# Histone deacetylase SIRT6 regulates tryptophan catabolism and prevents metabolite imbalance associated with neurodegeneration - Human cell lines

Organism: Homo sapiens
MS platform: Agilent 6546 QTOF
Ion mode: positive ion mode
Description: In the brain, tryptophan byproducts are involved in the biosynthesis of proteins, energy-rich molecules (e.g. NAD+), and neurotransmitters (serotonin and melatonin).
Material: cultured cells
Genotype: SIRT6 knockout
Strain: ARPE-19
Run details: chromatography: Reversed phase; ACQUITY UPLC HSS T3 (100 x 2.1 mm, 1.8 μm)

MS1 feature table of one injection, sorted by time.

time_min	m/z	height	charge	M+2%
3.67	114.060	2.1e4	-	-
3.67	96.921	1.9e4	-	-
3.69	231.083	1.1e5	1	-
3.69	182.079	8.3e4	-	-
3.69	80.948	7.2e4	-	-
3.69	160.096	5.8e4	-	-
3.69	197.042	3.2e4	-	-
3.69	218.138	3.1e4	-	-
3.69	82.945	2.3e4	-	-
3.69	198.052	2.0e4	-	-
3.72	234.079	9.8e4	1	-
3.72	255.131	2.4e4	-	-
3.72	405.158	2.2e4	-	-
3.74	399.173	7.8e4	1	-
3.74	401.188	4.6e4	-	-
3.74	277.128	4.3e4	-	-
3.74	311.123	3.2e4	-	-
3.74	180.063	3.0e4	-	-
3.74	194.048	1.9e4	-	-
3.76	335.180	3.7e4	-	-
3.76	452.259	3.3e4	-	-
3.76	312.129	2.8e4	-	-
3.76	468.194	2.0e4	1	-
3.78	376.193	1.6e5	1	-
3.78	477.182	1.1e5	1	11
3.78	771.075	1.1e5	1	7
3.78	780.023	9.7e4	1	12
3.78	499.165	8.5e4	1	-
3.78	59.049	7.6e4	-	-
3.78	505.173	7.5e4	1	-
3.78	727.112	7.4e4	1	-
3.78	724.283	7.2e4	-	-
3.78	150.049	7.0e4	2	-
3.78	702.301	6.7e4	1	-
3.78	202.107	6.5e4	-	-
3.78	142.060	6.4e4	-	-
3.78	990.185	4.7e4	1	-
3.78	493.146	4.7e4	-	-
3.78	135.101	4.4e4	-	-
3.78	239.091	4.3e4	-	-
3.78	280.055	4.1e4	1	-
3.78	117.091	3.7e4	-	-
3.78	385.196	3.6e4	1	-
3.78	802.005	3.6e4	1	-
3.78	746.265	2.9e4	-	-
3.78	231.102	2.9e4	-	-
3.78	152.128	2.8e4	-	-
3.78	480.197	2.7e4	-	-
3.78	999.133	2.5e4	-	-
3.78	521.147	2.5e4	-	-
3.78	425.165	2.5e4	-	-
3.78	173.057	2.3e4	-	-
3.78	183.062	2.2e4	-	-
3.78	461.511	2.0e4	-	-
3.78	247.077	2.0e4	-	-
3.80	158.035	5.4e4	2	-
3.80	300.058	5.1e4	1	35
3.80	390.515	4.3e4	2	-
3.80	449.191	3.1e4	-	-
3.80	264.053	2.8e4	-	-
3.80	463.188	2.1e4	-	-
3.80	90.055	2.0e4	-	-
3.82	230.082	5.1e4	-	-
3.82	208.100	4.8e4	-	-
3.82	408.233	3.2e4	-	-
3.82	238.107	2.1e4	-	-
3.84	209.128	5.1e4	-	-
3.84	793.057	2.9e4	-	-
3.84	322.040	2.9e4	-	-
3.86	460.193	5.2e4	-	-
3.86	230.600	2.2e4	-	-
3.86	393.259	2.2e4	-	-
3.88	184.169	1.4e5	1	-
3.88	197.128	5.7e4	-	-
3.88	184.096	4.6e4	-	-
3.88	126.022	3.5e4	-	-
3.90	405.129	4.2e4	-	-
3.90	241.115	2.2e4	-	-
3.92	186.019	1.3e5	-	-
3.92	164.037	1.0e5	-	-
3.92	201.993	3.5e4	-	-
3.95	505.102	4.7e4	1	-
3.95	424.164	2.5e4	2	-
3.95	146.117	2.1e4	-	-
3.95	274.164	2.0e4	-	-
3.97	218.138	8.8e4	1	-
3.97	101.059	3.6e4	-	-
3.99	261.144	1.4e5	1	-
3.99	80.948	6.9e4	-	-
3.99	132.076	4.9e4	-	-
3.99	243.133	2.9e4	-	-
3.99	549.970	2.4e4	-	-
3.99	82.945	2.3e4	-	-
4.01	246.144	6.7e4	1	-
4.01	105.042	5.7e4	-	-
4.01	151.035	2.6e4	-	-
4.01	595.929	2.3e4	-	-
4.03	247.128	1.1e5	1	-
4.03	449.223	8.9e4	1	-
4.03	220.131	3.6e4	-	-
4.03	173.078	2.2e4	-	-
4.05	171.062	6.0e4	-	-
4.05	573.947	5.5e4	-	-
4.05	281.149	4.0e4	1	-
4.05	243.073	3.5e4	-	-
4.07	260.160	6.7e4	1	-
4.09	239.236	2.4e4	-	-
4.09	436.137	2.3e4	-	-
4.09	65.012	2.0e4	-	-
4.09	384.673	2.0e4	2	-
4.11	296.135	2.0e4	-	-
4.13	499.675	7.2e4	2	-
4.13	976.361	2.5e4	1	17
4.18	117.091	6.9e4	-	-
4.18	154.085	5.1e4	-	-
4.20	157.092	3.3e4	-	-
4.20	265.079	3.1e4	-	-
4.20	127.050	2.1e4	-	-
4.22	170.081	1.5e5	1	-
4.22	292.102	1.5e5	1	-
4.22	115.039	1.2e5	-	-
4.22	578.301	1.0e5	1	7
4.22	740.354	8.1e4	1	11
4.22	454.154	7.7e4	1	-
4.22	538.210	5.8e4	2	-
4.22	176.074	5.8e4	-	-
4.22	535.204	2.9e4	2	-
4.22	133.049	2.8e4	-	-
4.22	274.091	2.7e4	-	-
4.22	780.716	2.2e4	2	-
4.22	769.725	2.0e4	2	-
4.22	549.201	2.0e4	2	-
4.24	246.126	1.2e5	-	-
4.24	281.112	3.7e4	1	-
4.24	101.059	2.5e4	-	-
4.26	332.217	2.5e4	-	-
4.28	196.096	1.3e5	1	5
4.28	564.196	5.5e4	2	-
4.30	553.205	1.4e5	2	-
4.30	223.107	1.2e5	1	-
4.30	417.244	8.0e4	1	-
4.30	225.120	3.5e4	-	-
4.30	354.076	3.0e4	-	-
4.32	194.117	4.5e4	-	-
4.32	301.125	1.9e4	-	-
4.34	59.049	1.4e5	1	-
4.34	135.101	1.1e5	1	-
4.34	152.128	8.6e4	-	-
4.34	117.091	7.4e4	-	-
4.34	173.057	6.6e4	1	9
4.34	244.154	3.8e4	1	-
4.36	201.073	5.3e4	-	-
4.36	291.069	4.2e4	-	-
4.36	285.051	2.7e4	-	-
4.36	269.087	2.2e4	-	-
4.36	245.059	2.1e4	-	-
4.36	306.147	1.9e4	-	-
4.38	332.091	6.7e4	1	-
4.38	100.112	3.2e4	-	-
4.38	211.105	1.9e4	-	-
4.41	384.082	3.2e4	-	-
4.41	344.181	2.7e4	1	-
4.43	229.154	2.1e4	-	-
4.45	274.164	7.1e4	1	-
4.45	101.059	4.4e4	-	-
4.45	578.922	3.4e4	-	-
4.45	334.155	2.2e4	-	-
4.49	301.976	4.2e4	-	-
4.53	373.207	3.2e4	1	-
4.55	322.137	5.6e4	1	-
4.55	187.094	3.8e4	-	-
4.55	300.155	2.9e4	1	-
4.55	401.202	2.0e4	1	-
4.55	218.138	2.0e4	-	-
4.57	628.900	2.1e4	-	-
4.59	208.133	1.0e5	1	-
4.59	561.920	2.1e4	-	-
4.61	304.149	2.1e4	-	-
4.66	203.139	1.1e5	1	-
4.66	269.110	2.5e4	-	-
4.70	243.133	7.7e4	1	-
4.70	146.060	3.3e4	-	-
4.72	283.126	3.6e4	-	-
4.72	335.090	2.1e4	-	-
4.72	165.075	2.0e4	-	-
4.74	436.228	4.8e4	1	-
4.74	300.191	4.1e4	1	-
4.74	225.048	4.0e4	-	-
4.74	181.047	2.3e4	-	-
4.74	344.181	2.0e4	1	-
4.74	187.057	1.9e4	-	-
4.76	234.079	1.4e5	1	6
4.78	238.107	4.3e4	-	-
4.82	218.138	6.6e4	1	-
4.84	302.196	4.4e4	1	-
4.86	146.027	6.2e4	1	-
4.86	264.126	5.1e4	-	-
4.86	254.117	3.1e4	-	-
4.86	453.110	2.3e4	1	-
4.86	227.059	2.2e4	2	-
4.91	332.181	7.0e4	1	-
4.93	115.039	5.0e4	-	-
4.93	254.136	4.5e4	-	-
4.93	155.031	2.5e4	-	-
4.95	247.128	1.1e5	-	-
4.97	293.991	2.6e4	-	-
4.99	257.247	2.9e4	-	-
4.99	364.116	2.0e4	-	-
5.03	203.138	2.3e4	-	-
5.05	140.143	1.4e5	1	-
5.05	366.165	2.5e4	1	-
5.09	186.058	6.9e4	-	-
5.09	312.131	2.4e4	3	-
5.12	174.022	2.5e4	-	-
5.14	131.118	2.0e4	-	-
5.16	146.117	7.3e4	1	-
5.18	122.096	7.1e4	1	-
5.20	304.149	2.6e4	-	-
5.22	102.091	1.9e4	-	-
5.24	256.175	1.2e5	1	-
5.24	277.104	7.2e4	1	-
5.24	234.079	5.1e4	1	-
5.26	606.918	1.5e5	1	-
5.28	261.141	4.4e4	1	52
5.30	453.342	7.8e4	1	-
5.30	285.278	2.0e4	-	-
5.32	182.985	4.6e4	-	-
5.32	163.013	4.5e4	-	-
5.32	203.138	4.2e4	-	-
5.32	348.248	2.8e4	1	-
5.32	141.031	2.4e4	-	-
5.32	491.298	1.9e4	-	-
5.32	344.253	1.8e4	-	-
5.34	135.101	1.4e5	1	-
5.34	152.128	2.3e4	-	-
5.34	173.057	1.9e4	-	-
5.37	115.075	3.0e4	-	-
5.37	125.986	2.8e4	-	-
5.39	229.154	7.9e4	1	-
5.43	320.123	3.6e4	1	-
5.43	146.027	2.0e4	-	-
5.45	247.128	4.9e4	1	-
5.45	351.100	2.8e4	1	-
5.47	141.958	3.6e4	-	-
5.47	300.191	2.3e4	1	-
5.49	280.960	5.2e4	-	-
5.49	402.708	3.1e4	2	-
5.51	172.956	2.4e4	-	-
5.51	82.026	2.0e4	-	-
5.53	297.083	4.5e4	1	-
5.62	57.070	3.3e4	-	-
5.62	318.165	2.2e4	1	-
5.64	146.117	1.1e5	1	-
5.64	365.586	2.7e4	2	-
5.66	61.039	7.1e4	-	-
5.68	169.047	5.6e4	-	-
5.68	129.054	4.7e4	1	-
5.68	147.065	2.3e4	-	-
5.70	301.473	1.2e5	-	-
5.70	127.039	3.7e4	-	-
5.74	321.987	5.9e4	-	-
5.74	102.091	3.4e4	-	-
5.76	275.109	1.0e5	1	-
5.78	330.201	2.3e4	1	-
5.80	309.663	1.6e5	2	-
5.80	183.099	1.3e5	1	-
5.80	304.149	7.2e4	-	-
5.80	143.106	5.7e4	1	-
5.80	202.086	5.3e4	1	-
5.80	264.093	2.1e4	2	-
5.83	130.159	9.4e4	1	-
5.83	203.138	9.3e4	1	-
5.83	73.532	7.8e4	-	-
5.87	253.117	7.6e4	1	-
5.87	136.061	6.8e4	1	-
5.87	243.170	3.3e4	1	-
5.89	415.174	6.0e4	1	-
5.89	320.078	2.3e4	1	-
5.89	247.128	2.2e4	-	-
5.93	61.007	3.9e4	-	-
5.93	229.118	2.7e4	-	-
5.99	804.408	7.3e4	1	10
5.99	211.057	3.0e4	-	-
5.99	200.035	2.9e4	-	-
6.01	178.053	4.1e4	1	-
6.01	150.058	2.6e4	-	-
6.01	386.193	2.0e4	-	-
6.03	494.666	9.4e4	2	-
6.03	505.657	3.6e4	2	-
6.03	483.207	3.4e4	1	-
6.03	988.325	3.3e4	1	19
6.05	401.249	5.1e4	1	-
6.05	226.053	2.4e4	-	-
6.08	217.154	7.9e4	1	-
6.08	472.156	3.3e4	1	-
6.08	243.083	2.3e4	-	-
6.08	158.961	2.1e4	-	-
6.10	274.157	1.0e5	2	-
6.10	359.141	8.2e4	1	-
6.10	180.136	2.0e4	-	-
6.12	377.883	2.2e4	3	-
6.12	358.196	2.1e4	-	-
6.14	244.154	8.8e4	1	-
6.16	559.187	9.6e4	2	-
6.16	570.178	4.8e4	2	-
6.16	276.180	1.8e4	-	-
6.18	263.142	7.9e4	1	-
6.18	102.091	6.9e4	-	-
6.20	158.002	7.2e4	-	-
6.20	357.087	4.8e4	1	-
6.20	136.112	2.7e4	-	-
6.20	190.053	2.6e4	-	-
6.20	373.216	1.9e4	2	-
6.22	89.506	1.4e5	-	-
6.24	601.333	1.3e5	1	9
6.24	550.486	7.5e4	-	-
6.24	550.687	6.4e4	-	-
6.24	550.286	5.9e4	-	-
6.24	550.887	3.7e4	-	-
6.24	687.856	2.7e4	2	-
6.24	687.605	2.0e4	2	-
6.24	223.414	2.0e4	-	-
6.26	272.676	9.1e4	2	-
6.26	301.170	5.3e4	2	-
6.26	334.138	3.4e4	-	-
6.28	205.563	2.8e4	-	-
6.28	181.083	2.0e4	-	-
6.31	144.174	4.7e4	-	-
6.31	91.504	2.4e4	-	-
6.33	159.065	7.4e4	-	-
6.33	199.057	6.4e4	-	-
6.35	113.060	4.3e4	-	-
6.35	156.042	2.1e4	-	-
6.37	448.239	1.4e5	-	-
6.37	447.988	1.4e5	2	-
6.37	140.068	1.2e5	-	-
6.37	405.569	5.5e4	1	-
6.37	178.133	2.0e4	-	-
6.37	153.052	1.9e4	-	-
6.39	566.687	1.5e5	1	-
6.39	567.289	9.7e4	-	-
6.39	596.981	7.2e4	3	-
6.39	567.489	5.3e4	-	-
6.39	638.805	3.0e4	-	-
6.39	448.740	2.9e4	-	-
6.39	493.658	2.7e4	-	-
6.39	638.553	2.2e4	-	-
6.41	708.107	1.3e5	2	-
6.41	590.510	1.1e5	-	-
6.41	590.710	1.0e5	-	-
6.41	590.309	7.9e4	-	-
6.41	590.910	5.9e4	-	-
6.41	585.286	4.9e4	1	-
6.41	244.154	3.1e4	-	-
6.41	591.112	2.9e4	-	-
6.41	276.133	2.7e4	-	-
6.41	492.092	2.2e4	3	-
6.41	267.133	2.0e4	-	-
6.41	419.188	1.9e4	-	-
6.41	508.239	1.9e4	-	-
6.43	237.123	1.3e5	1	-
6.43	737.885	6.3e4	2	-
6.43	943.806	5.8e4	3	-
6.43	986.309	4.8e4	1	-
6.43	441.212	4.0e4	-	-
6.43	737.635	3.9e4	2	-
6.43	983.175	3.7e4	3	-
6.43	167.012	2.7e4	-	-
6.43	492.259	2.6e4	-	-
6.43	352.197	1.9e4	-	-
6.45	132.080	1.4e5	-	-
6.45	146.060	1.1e5	1	-
6.45	130.065	1.0e5	1	-
6.45	443.195	8.3e4	1	-
6.45	144.080	5.1e4	-	-
6.45	205.311	4.3e4	-	-
6.45	221.092	4.3e4	-	-
6.45	157.076	3.9e4	-	-
6.45	204.089	3.8e4	2	-
6.45	969.092	3.3e4	1	26
6.45	346.154	3.1e4	-	-
6.45	118.065	3.1e4	-	-
6.45	160.075	3.0e4	-	-
6.45	407.170	2.8e4	-	-
6.45	143.072	2.7e4	-	-
6.45	205.373	2.5e4	-	-
6.45	916.180	2.5e4	-	-
6.45	170.060	2.5e4	-	-
6.45	237.086	2.3e4	-	-
6.45	203.081	1.9e4	-	-
6.45	632.248	1.9e4	2	-
6.47	431.168	1.3e5	1	-
6.47	435.259	1.1e5	-	-
6.47	810.132	8.2e4	1	12
6.47	765.002	4.7e4	1	-
6.47	364.186	4.5e4	1	-
6.47	205.330	3.9e4	-	-
6.47	667.194	3.7e4	1	33
6.47	205.354	2.6e4	-	-
6.47	205.391	2.1e4	-	-
